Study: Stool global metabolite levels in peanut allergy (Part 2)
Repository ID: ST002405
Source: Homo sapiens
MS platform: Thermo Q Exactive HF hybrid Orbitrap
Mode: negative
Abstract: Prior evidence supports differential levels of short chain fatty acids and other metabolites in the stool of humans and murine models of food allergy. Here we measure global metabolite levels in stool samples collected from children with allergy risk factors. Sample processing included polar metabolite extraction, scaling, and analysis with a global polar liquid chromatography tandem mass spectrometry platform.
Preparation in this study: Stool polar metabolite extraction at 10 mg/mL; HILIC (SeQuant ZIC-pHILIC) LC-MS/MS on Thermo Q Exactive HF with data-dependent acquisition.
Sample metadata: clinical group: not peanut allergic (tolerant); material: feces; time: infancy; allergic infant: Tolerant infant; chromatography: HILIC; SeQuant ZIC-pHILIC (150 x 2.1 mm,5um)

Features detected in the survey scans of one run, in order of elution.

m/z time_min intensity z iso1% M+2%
269.1393 6.44 3.9e5 - - -
229.0978 6.47 5.4e5 - - -
225.1499 6.47 2.5e5 - - -
188.0557 6.50 5.4e5 1 6 -
283.1184 6.50 5.0e5 1 19 -
73.0055 6.50 2.6e5 - - -
163.0605 6.53 4.7e5 1 6 19
147.0656 6.53 4.4e5 - - -
73.0172 6.55 2.7e6 - - -
174.0766 6.60 5.1e5 1 11 -
181.0501 6.63 3.0e6 1 5 -
73.0399 6.63 1.2e6 - - -
166.0172 6.67 4.5e6 1 2 2
121.0286 6.67 2.9e5 - - -
73.0174 6.69 5.7e5 - - -
157.0613 6.72 4.1e5 - - -
133.0499 6.77 5.3e5 - - -
143.0707 6.77 3.2e5 - - -
187.1084 6.77 2.7e5 - - -
191.0193 6.79 6.1e5 1 6 -
185.0451 6.81 2.2e6 - - -
130.0501 6.81 9.8e5 1 4 -
326.1360 6.84 6.1e6 1 11 1
111.0190 6.86 1.7e6 1 2 2
243.0621 6.86 6.1e5 1 10 -
245.0930 6.86 2.6e5 - - -
103.0390 6.91 1.0e6 1 2 -
194.9965 6.96 2.3e6 1 3 3
164.0710 7.03 2.7e6 - - -
174.0984 7.06 9.5e5 - - -
165.0761 7.09 3.9e6 1 3 -
160.0610 7.09 4.1e5 - - -
135.0304 7.16 1.2e6 1 3 -
188.0924 7.20 9.2e5 1 6 -
174.0403 7.20 2.7e5 - - -
91.0389 7.25 3.3e5 - - -
117.0548 7.27 3.7e5 - - -
172.0609 7.29 2.7e6 1 4 -
292.1403 7.29 8.8e5 - - -
93.0335 7.36 3.7e5 - - -
151.0394 7.38 5.5e5 1 6 -
165.0222 7.42 4.4e5 1 5 -
228.0986 7.42 2.5e5 1 10 -
203.0670 7.44 3.4e5 - - -
180.0522 7.54 1.1e6 1 4 -
301.1404 7.54 4.2e5 1 13 -
215.0824 7.63 3.9e5 - - -
143.0707 7.63 3.4e5 - - -
498.2206 7.63 3.4e5 1 23 8
130.0864 7.65 6.7e6 1 4 -
288.0839 7.65 1.6e6 - - -
137.1037 7.65 9.2e5 - - -
342.1668 7.65 3.2e5 1 17 -
243.1237 7.70 1.3e6 1 6 -
101.0597 7.73 9.3e5 1 3 -
267.0834 7.73 4.5e5 1 5 -
181.0363 7.73 3.6e5 1 6 -
204.0874 7.75 1.7e6 1 5 -
188.0742 7.75 4.6e5 2 12 -
201.1129 7.78 1.2e6 1 6 -
377.1566 7.78 6.5e5 1 12 -
337.1518 7.78 5.4e5 1 13 -
225.1494 7.78 4.0e5 1 10 -
424.1838 7.78 4.0e5 - - -
225.0281 7.78 2.8e5 1 11 -
344.1250 7.78 2.7e5 - - -
100.0520 7.78 2.7e5 - - -
451.1835 7.80 8.8e5 1 20 -
181.0978 7.80 3.5e5 - - -
258.0979 7.80 2.8e5 1 13 -
119.0340 7.83 1.6e6 - - -
276.1088 7.83 8.0e5 1 9 -
140.0345 7.83 5.0e5 - - -
241.0827 7.83 4.3e5 1 8 -
225.1481 7.83 3.2e5 1 13 -
128.0343 7.86 7.1e6 1 2 -
161.0448 7.86 2.3e6 1 4 -
133.0497 7.86 1.9e6 1 3 4
224.0927 7.86 5.2e5 - - -
225.0260 7.86 2.9e5 1 11 -
139.0504 7.88 2.0e7 1 5 -
190.0716 7.88 4.0e6 1 3 -
160.0610 7.88 3.3e5 - - -
199.0720 7.91 9.4e5 1 6 -
206.0455 7.91 5.7e5 - - -
267.0735 7.91 5.5e5 1 9 -
149.0450 7.91 5.3e5 - - -
177.0400 7.91 4.4e5 - - -
202.0465 7.91 3.3e5 - - -
141.0298 7.91 3.0e5 - - -
211.1085 7.96 1.1e6 1 6 -
202.0717 7.96 6.5e5 1 7 -
289.0864 7.96 4.0e5 - - -
163.0605 8.05 4.4e6 1 3 1
137.1037 8.05 1.1e6 - - -
199.0972 8.05 4.0e5 1 8 -
139.0062 8.12 7.7e6 1 2 2
241.1081 8.14 2.2e6 1 7 -
120.0495 8.14 3.9e5 - - -
339.0933 8.19 1.2e6 1 9 3
176.0018 8.19 5.3e5 1 3 -
146.0452 8.19 2.8e5 - - -
287.1248 8.24 7.2e5 1 9 -
301.1656 8.24 2.8e5 1 14 -
265.0567 8.26 1.5e7 1 9 1
119.0339 8.26 6.2e6 1 2 -
159.0768 8.26 2.0e6 - - -
148.0430 8.26 7.7e5 - - -
187.0608 8.26 3.4e5 1 6 -
232.0726 8.26 2.6e5 1 12 -
124.9904 8.29 3.0e6 1 1 2
102.0550 8.29 7.4e5 1 3 -
145.0611 8.29 6.9e5 1 4 -
154.0569 8.29 6.4e5 - - -
203.0821 8.29 3.1e5 - - -
205.0350 8.32 2.7e5 1 7 -
170.0566 8.32 2.5e5 - - -
278.1244 8.34 3.8e5 1 10 -
335.0619 8.34 3.8e5 1 11 -
185.0215 8.36 2.0e6 1 2 -
175.0607 8.36 5.7e5 1 4 -
228.0988 8.40 1.7e6 - - -
217.1078 8.40 6.7e5 1 8 -
101.0598 8.40 2.9e5 - - -
214.0831 8.42 3.5e6 1 5 -
174.0766 8.42 9.1e5 1 4 -
184.0723 8.42 6.2e5 1 5 -
189.0876 8.48 3.0e5 - - -
260.0776 8.50 5.2e5 1 8 -
215.0671 8.52 2.3e6 1 4 -
121.0498 8.52 5.1e5 - - -
171.0406 8.52 2.7e5 - - -
159.0655 8.55 4.7e6 1 4 -
161.0084 8.55 2.1e6 1 2 -
75.0077 8.55 1.0e6 - - -
179.0556 8.57 1.1e6 1 3 -
151.0253 8.62 1.7e6 1 3 -
147.0291 8.64 6.3e6 1 3 -
149.0447 8.64 4.2e6 1 3 1
129.0184 8.64 2.9e6 1 2 -
219.0773 8.64 1.0e6 1 6 -
241.0941 8.64 7.7e5 1 6 -
145.0612 8.64 6.4e5 1 4 10
247.1185 8.64 2.7e5 1 11 -
333.0959 8.68 3.0e6 1 6 1
188.0672 8.68 1.1e6 1 3 -
229.0828 8.70 6.2e6 1 6 1
187.0971 8.70 1.4e6 1 5 -
223.0723 8.70 1.1e6 - - -
93.0440 8.70 4.2e5 - - -
447.1520 8.72 5.0e5 1 19 -
200.0673 8.72 4.9e5 1 5 -
223.0821 8.82 8.2e5 1 6 -
193.0713 8.84 1.9e6 1 4 2
292.1039 8.84 3.0e5 - - -
185.0563 8.86 2.1e6 1 4 -
175.0719 8.86 1.1e6 1 3 -
239.0923 8.86 5.4e5 1 8 -
236.0774 8.86 3.5e5 1 7 -
197.0121 8.88 4.0e6 1 3 3
177.0399 8.88 1.1e6 - - -
274.0934 8.90 3.9e5 1 9 -
439.0729 8.92 3.7e5 1 14 -
187.0357 8.95 4.9e5 1 5 -
93.0335 8.97 4.3e5 - - -
215.0228 8.99 2.5e5 - - -
111.0191 9.06 4.0e5 - - -
294.0653 9.10 4.0e5 1 8 -
175.0607 9.10 3.1e5 - - -
122.0846 9.12 5.4e5 - - -
116.0706 9.15 5.0e6 1 2 -
191.0557 9.18 4.5e5 1 6 -
149.0113 9.18 3.8e5 - - -
216.0874 9.20 1.7e6 1 6 -
290.0881 9.20 1.2e6 1 10 -
149.0768 9.20 3.2e5 1 4 -
159.0286 9.20 2.7e5 1 11 -
105.0182 9.22 2.2e6 1 1 -
299.0984 9.22 1.0e6 1 12 -
259.1298 9.22 3.9e5 1 13 -
149.0446 9.25 4.0e7 1 5 1
227.0228 9.25 5.5e6 1 4 2
307.0839 9.25 4.8e5 1 10 -
159.0654 9.27 3.5e7 1 7 -
215.0557 9.29 7.7e5 1 8 -
292.1037 9.29 5.1e5 1 12 -
301.0499 9.29 4.6e5 1 10 -
149.0121 9.29 4.2e5 - - -
165.0398 9.31 7.7e5 - - -
166.0537 9.31 2.8e5 - - -
183.0769 9.34 8.2e5 1 5 -
261.0550 9.34 3.3e5 1 13 -
251.0772 9.34 2.8e5 1 9 -
180.0772 9.36 1.2e6 1 5 -
171.0405 9.39 9.5e5 1 4 -
114.0551 9.44 6.6e5 - - -
179.0555 9.46 6.7e6 1 4 1
190.0716 9.48 2.9e6 1 5 -
200.0560 9.48 1.3e6 1 5 -
156.0772 9.53 7.7e5 1 3 -
170.9964 9.53 3.8e5 - - -
182.9964 9.53 3.0e5 - - -
221.0664 9.55 6.6e5 - - -
328.1150 9.55 3.3e5 1 13 -
180.0661 9.57 2.6e6 1 5 -
190.0933 9.57 9.1e5 - - -
205.0350 9.57 5.8e5 1 5 -
259.0935 9.61 3.0e5 1 9 -
175.0607 9.66 4.0e5 1 6 -
173.0814 9.70 9.6e5 1 4 -
201.0513 9.73 6.3e5 1 4 -
215.0671 9.75 3.7e6 1 5 -
242.0782 9.79 3.5e6 1 6 -
152.9952 9.81 2.7e5 - - -
177.0399 9.86 8.0e5 1 3 -
292.1040 9.89 3.5e6 1 7 1
223.0456 9.89 3.9e5 1 6 -
220.0823 9.89 3.8e5 1 8 -
163.0242 9.89 3.7e5 1 5 -
367.1244 9.91 4.5e5 1 12 -
191.0556 9.94 3.0e6 1 5 1
249.0615 9.97 4.5e5 1 7 -
206.1030 9.99 1.7e6 1 4 -
135.0290 9.99 1.6e6 1 2 -
144.1022 9.99 7.3e5 1 3 -
220.1187 9.99 3.5e5 1 6 -
149.0447 10.03 1.2e6 - - -
280.1037 10.05 3.2e5 1 11 -
172.0609 10.07 2.9e6 1 4 -
173.0927 10.07 2.5e5 - - -
311.0984 10.15 2.7e5 - - -
165.0397 10.20 9.1e6 1 3 1
179.0555 10.22 4.0e6 1 4 -
278.0879 10.22 2.9e5 1 11 -
96.9687 10.24 6.6e6 1 0 38
102.0549 10.24 1.3e6 1 2 -
202.0716 10.26 3.9e6 1 5 1
216.0511 10.29 4.2e6 1 6 1
197.8074 10.29 3.7e5 - - -
129.0185 10.29 3.2e5 - - -
201.1239 10.29 2.8e5 1 9 -
203.0669 10.29 2.7e5 - - -
195.8105 10.29 2.6e5 - - -
94.0288 10.31 2.7e5 - - -
354.1309 10.36 6.6e6 1 12 1
138.0187 10.36 5.6e6 1 4 -
166.0615 10.36 8.0e5 1 4 -
122.0715 10.36 3.3e5 1 5 -
201.0513 10.36 2.9e5 1 7 -
242.0781 10.38 6.0e5 1 7 -
176.5611 10.41 9.0e5 - - -
245.1141 10.43 2.6e5 1 10 -
308.0988 10.46 5.3e5 1 10 -
176.0558 10.50 1.2e6 1 4 -
112.9847 10.50 5.1e5 - - -
219.0507 10.52 5.1e5 1 6 -
285.1092 10.52 2.7e5 1 10 -
205.0350 10.58 5.3e5 1 5 -
230.0668 10.58 2.6e5 - - -
161.0085 10.61 2.6e5 - - -
165.0397 10.70 4.2e6 1 3 1
238.0718 10.73 2.7e6 1 8 -
195.0505 10.78 3.1e5 - - -
230.0129 10.78 2.7e5 1 11 -
179.0555 10.80 6.4e5 - - -
113.9904 10.80 6.0e5 - - -
232.9643 10.82 6.5e5 - - -
113.0085 10.82 3.7e5 - - -
284.1251 10.84 2.1e6 1 10 -
233.0301 10.86 1.2e8 1 9 1
286.1044 10.86 3.1e5 - - -
112.9869 10.89 2.9e7 1 3 -
101.0233 10.89 4.8e6 1 1 -
118.0500 10.89 4.7e5 - - -
191.0192 10.89 3.2e5 1 4 -
233.0949 10.91 1.1e6 1 9 -
129.0184 10.93 2.5e6 1 3 -
112.9653 10.93 3.7e5 - - -
173.0085 10.95 2.5e6 - - -
232.9668 10.95 1.1e6 1 8 -
233.0927 10.95 7.0e5 - - -
154.0616 10.97 7.6e5 - - -
439.0727 10.97 3.2e5 1 15 -
233.0929 11.00 4.6e5 - - -
113.0082 11.00 2.7e5 - - -
163.0728 11.02 7.0e5 - - -
232.9646 11.02 5.9e5 - - -
131.0342 11.06 2.7e5 - - -
121.0286 11.13 5.5e5 1 4 -
165.0186 11.15 5.7e6 1 4 -
176.0558 11.17 5.3e6 1 4 1
218.0668 11.17 4.6e6 1 5 1
196.0281 11.19 1.1e6 1 3 4
175.0608 11.19 2.8e5 - - -
88.0393 11.22 4.4e6 1 2 -
356.1197 11.22 4.2e5 1 12 -
227.1148 11.27 2.4e6 1 6 -
257.0778 11.27 1.1e6 1 10 -
242.0516 11.27 6.9e5 1 5 -
113.0235 11.27 4.5e5 - - -
193.0350 11.27 3.2e5 - - -
205.0349 11.27 2.6e5 - - -
179.0556 11.29 1.6e6 1 3 -
71.0127 11.29 3.2e5 - - -
304.0709 11.33 5.6e5 1 8 6
243.0179 11.35 7.5e5 1 7 6
398.1317 11.35 2.7e5 1 16 -
124.0310 11.37 3.3e5 - - -
123.9810 11.37 3.1e5 - - -
188.0559 11.42 2.1e7 1 7 1
145.0498 11.42 1.2e6 - - -
125.0099 11.42 6.2e5 - - -
124.0064 11.44 4.1e7 1 0 4
249.0219 11.44 1.7e6 1 4 6
313.0711 11.44 3.1e5 - - -
210.0404 11.47 3.2e6 1 6 -
123.9819 11.47 4.2e5 - - -
163.9994 11.47 3.1e5 - - -
271.0038 11.47 2.7e5 - - -
243.0622 11.49 3.3e6 1 6 1
145.0612 11.51 6.0e5 - - -
124.0312 11.51 5.2e5 1 5 -
187.1084 11.54 6.9e5 1 6 -
223.1086 11.59 2.3e6 1 7 -
112.9871 11.61 5.1e5 - - -
94.9795 11.67 6.4e6 - - -
266.0670 11.67 5.3e5 1 11 -
148.0606 11.70 6.0e6 1 3 -
200.0560 11.70 1.0e6 1 4 -
240.0512 11.73 1.5e6 1 5 -
173.0926 11.73 7.2e5 1 4 -
146.0450 11.75 2.2e7 1 4 -
152.0589 11.75 1.2e6 - - -
110.9843 11.78 6.7e5 - - -
168.0273 11.78 5.3e5 1 5 -
128.0345 11.78 4.4e5 - - -
131.0340 11.80 4.6e6 1 3 -
102.0550 11.80 4.7e5 - - -
274.0569 11.80 2.7e5 1 10 6
257.0778 11.80 2.5e5 1 10 9
174.0402 11.87 4.4e6 1 3 1
186.0403 11.92 6.0e6 1 5 1
177.0399 11.92 1.4e6 - - -
191.0556 11.92 4.3e5 1 6 -
210.0404 11.95 6.0e5 1 7 -
116.0707 11.97 2.0e7 1 4 -
159.0292 11.97 1.0e6 1 4 -
218.0666 11.97 4.4e5 1 8 -
204.0509 11.97 3.1e5 1 3 -
132.0293 12.02 8.4e6 1 2 -
265.0566 12.02 1.1e6 1 6 2
137.0398 12.02 9.9e5 - - -
147.0290 12.04 7.6e6 1 3 1
218.0126 12.04 1.3e6 1 5 3
161.0448 12.10 1.4e6 1 4 1
163.0064 12.13 1.5e6 1 3 2
228.1716 12.13 8.7e5 1 7 -
90.9849 12.13 6.9e5 - - -
104.0343 12.15 5.1e5 - - -
217.0828 12.24 7.0e5 - - -
174.0878 12.33 5.1e6 1 4 -
131.0817 12.33 1.0e6 1 2 13
253.0564 12.33 3.6e5 1 9 -
257.1255 12.33 2.9e5 1 8 -
243.0622 12.38 5.5e5 1 7 -
117.0183 12.42 8.0e6 1 2 -
147.0290 12.42 6.0e6 1 3 -
175.0242 12.44 3.0e6 1 4 -
87.0077 12.44 3.3e5 - - -
191.0193 12.52 1.9e7 1 6 1
112.9870 12.52 3.5e5 - - -
122.0239 12.54 3.9e5 1 5 -
218.0126 12.63 4.8e5 1 5 4
256.1303 12.63 4.7e5 1 7 -
173.0086 12.65 3.3e6 1 4 -
190.0719 12.67 2.7e5 1 5 -
163.0243 12.71 4.3e5 - - -
177.0399 12.74 4.6e5 1 4 -
145.0135 12.76 8.1e5 1 3 -
178.0716 12.86 2.6e5 1 4 -
103.0026 12.97 4.3e6 1 2 -
163.0241 13.10 5.0e5 1 3 -
175.0242 13.12 1.1e6 1 3 -
143.1071 13.15 2.7e5 - - -
133.0133 13.21 2.1e7 1 4 1
115.0027 13.21 6.6e5 1 2 -
193.0349 13.34 7.1e5 1 4 -
179.0556 13.50 5.8e5 1 3 -
245.1255 13.53 1.5e6 1 5 1
217.0351 13.53 5.1e5 1 6 -
217.1191 13.53 3.6e5 1 6 -
185.0086 13.55 1.0e6 1 3 -
191.0193 13.55 4.1e5 1 4 -
152.9855 13.58 1.5e6 1 1 2
182.9964 13.62 3.2e6 1 2 2
317.1469 13.76 1.6e6 1 7 -
213.0072 13.84 2.1e6 1 3 2
244.1667 13.86 2.1e6 1 8 -
209.0453 14.02 8.3e5 1 7 -
203.1034 14.31 4.6e5 1 5 -
